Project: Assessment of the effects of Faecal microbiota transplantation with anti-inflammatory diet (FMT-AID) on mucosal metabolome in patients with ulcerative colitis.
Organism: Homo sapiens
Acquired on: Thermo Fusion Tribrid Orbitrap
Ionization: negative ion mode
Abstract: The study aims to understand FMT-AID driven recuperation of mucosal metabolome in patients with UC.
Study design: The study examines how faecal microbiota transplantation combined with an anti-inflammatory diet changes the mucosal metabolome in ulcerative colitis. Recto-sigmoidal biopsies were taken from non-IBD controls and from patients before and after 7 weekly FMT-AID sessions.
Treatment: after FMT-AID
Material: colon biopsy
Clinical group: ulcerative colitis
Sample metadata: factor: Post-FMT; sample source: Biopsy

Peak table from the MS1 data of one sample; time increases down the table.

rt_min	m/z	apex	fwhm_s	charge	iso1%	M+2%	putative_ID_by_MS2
5.58	91.0035	5.4e6	20	-	-	-
5.58	112.9855	1.0e6	44	-	-	-
5.64	190.0543	2.3e6	9	1	7	5
5.64	225.0769	3.9e5	7	1	13	-	C11H13O5-
5.67	392.1200	1.9e5	71	1	16	-	C15H22NO11-
5.70	89.0243	1.5e6	7	-	-	-
5.70	181.0506	9.6e5	9	1	9	-	C9H9O4-
5.70	227.0562	3.3e5	9	1	11	-	C10H11O6-
5.70	137.0607	2.7e5	9	1	8	-	C8H9O2-
5.79	89.0243	1.5e6	27	-	-	-
5.82	112.9855	1.0e6	14	-	-	-
5.82	174.9560	9.0e5	328	-	-	-
5.84	116.9284	1.0e6	32	-	-	-
5.84	100.9334	3.7e5	174	-	-	-
5.87	91.0035	5.4e6	14	-	-	-
5.90	416.2153	3.0e5	9	1	18	-	C17H30N5O7-
5.93	410.1571	2.4e5	7	1	22	-	C18H24N3O8-
5.96	137.0243	4.4e5	9	1	7	-	C7H5O3-
5.99	259.1301	4.6e5	7	1	13	6	gamma-Glutamylleucine, C11H20N2O5 [M-H]-
6.05	112.9855	9.9e5	20	-	-	-
6.08	207.0663	2.2e5	9	1	13	-
6.11	91.0035	5.1e6	7	-	-	-
6.17	91.0035	5.3e6	12	-	-	-
6.17	169.0142	2.2e5	48	1	8	-
6.20	89.0243	1.5e6	14	-	-	-
6.20	251.1038	1.9e5	9	1	13	-	C12H15N2O4-
6.23	210.0408	1.6e6	55	1	10	1	C9H8NO5-
6.23	206.0459	2.3e5	9	-	-	-
6.23	166.0509	1.8e5	53	1	9	-	C8H8NO3-
6.26	180.0302	1.3e6	51	1	8	-	C8H6NO4-
6.26	112.9855	9.8e5	61	-	-	-
6.26	242.0671	3.0e5	49	1	12	-	C10H12NO6-
6.26	148.0403	2.6e5	60	1	9	-
6.26	192.0303	2.1e5	53	-	-	-
6.32	89.0243	1.4e6	7	-	-	-
6.32	224.0565	1.2e6	53	-	-	-	C10H10NO5-
6.32	293.1145	1.8e5	7	1	15	-
6.47	91.0035	5.9e6	18	-	-	-
6.47	194.0405	1.8e5	9	-	-	-
6.50	121.0294	8.5e5	5	1	10	-
6.50	130.9440	3.6e5	101	-	-	-
6.52	89.0243	1.4e6	18	-	-	-
6.64	194.0501	2.1e5	7	-	-	-
6.67	405.0942	2.9e5	38	1	20	-	C18H17N2O9-
6.67	194.0406	2.6e5	16	-	-	-
6.67	194.0158	2.0e5	23	1	10	-
6.70	194.0459	3.8e7	45	1	10	1	C9H9NO4 [M-H]-
6.70	91.0035	5.8e6	21	-	-	-
6.70	89.0243	1.4e6	9	-	-	-
6.70	389.0993	8.5e5	37	1	18	-	C18H17N2O8-
6.73	293.9713	6.7e5	42	1	8	2
6.73	130.9441	4.0e5	16	-	-	-
6.73	417.2357	1.8e5	12	1	17	-	C18H33N4O7-
6.76	159.0662	4.9e5	9	1	6	-
6.76	338.9685	3.0e5	45	1	12	-
6.76	194.0417	2.8e5	23	-	-	-
6.76	194.0511	2.4e5	33	-	-	-
6.79	89.0242	1.3e6	9	-	-	-
6.79	411.0812	8.0e5	40	1	19	2	C18H16N2NaO8-
6.82	324.0040	2.6e5	49	1	13	11
6.82	279.0236	2.5e5	67	-	-	-
6.84	262.0335	1.2e6	49	-	-	-
6.84	150.0560	1.0e6	45	1	9	-	C8H8NO2-
6.84	194.0515	2.2e5	30	-	-	-
6.84	259.1302	1.8e5	10	1	11	16
6.87	194.0408	2.6e5	35	-	-	-
6.90	91.0035	5.7e6	7	-	-	-
6.93	194.0766	2.0e5	23	1	9	-
6.96	91.0035	6.0e6	16	-	-	-
6.96	130.9441	4.0e5	14	-	-	-
7.08	190.0511	5.3e5	7	1	11	-
7.11	89.0243	1.3e6	44	-	-	-
7.11	615.3477	1.8e5	11	1	30	-	C26H47N8O9-
7.17	165.0193	6.4e5	46	1	9	-
7.17	131.0712	5.5e5	5	-	-	-
7.19	89.0243	1.3e6	7	-	-	-
7.19	285.1709	8.3e5	9	1	15	-	C15H25O5-
7.19	318.0257	7.1e5	56	1	15	-	C14H8NO8-
7.19	274.0360	1.9e5	63	1	15	-	C13H8NO6-
7.22	112.9855	7.8e5	32	-	-	-
7.25	131.0712	1.6e6	14	1	7	-
7.28	265.1195	3.5e5	16	1	12	-	C13H17N2O4-
7.46	91.0035	4.8e6	11	-	-	-
7.49	159.0662	3.2e5	9	1	7	-
7.52	302.0308	1.1e6	44	1	15	1	C14H8NO7-
7.55	329.1243	2.7e5	9	1	14	-	C15H21O8-
7.55	241.1082	2.2e5	9	1	13	-	C12H17O5-
7.58	165.0556	6.7e5	14	1	9	-	C9H9O3-
7.64	91.0035	5.1e6	14	-	-	-
7.73	116.9284	7.9e5	12	-	-	-
7.73	183.0663	3.2e5	9	1	10	-	C9H11O4-
7.76	91.0035	5.2e6	5	-	-	-
7.76	89.0243	1.1e6	9	-	-	-
7.79	208.0615	2.0e6	34	1	10	-
7.79	173.0819	1.5e6	9	1	8	-	Suberic acid, C8H14O4 [M-H]-
7.81	91.0035	4.8e6	7	-	-	-
7.81	202.1085	4.0e5	9	1	9	-	C9H16NO4-
7.84	243.1239	7.7e5	9	1	13	-	C12H19O5-
7.84	449.2043	2.5e5	7	1	22	-	C21H29N4O7-
7.93	347.1501	1.1e6	9	1	21	-	C19H23O6-
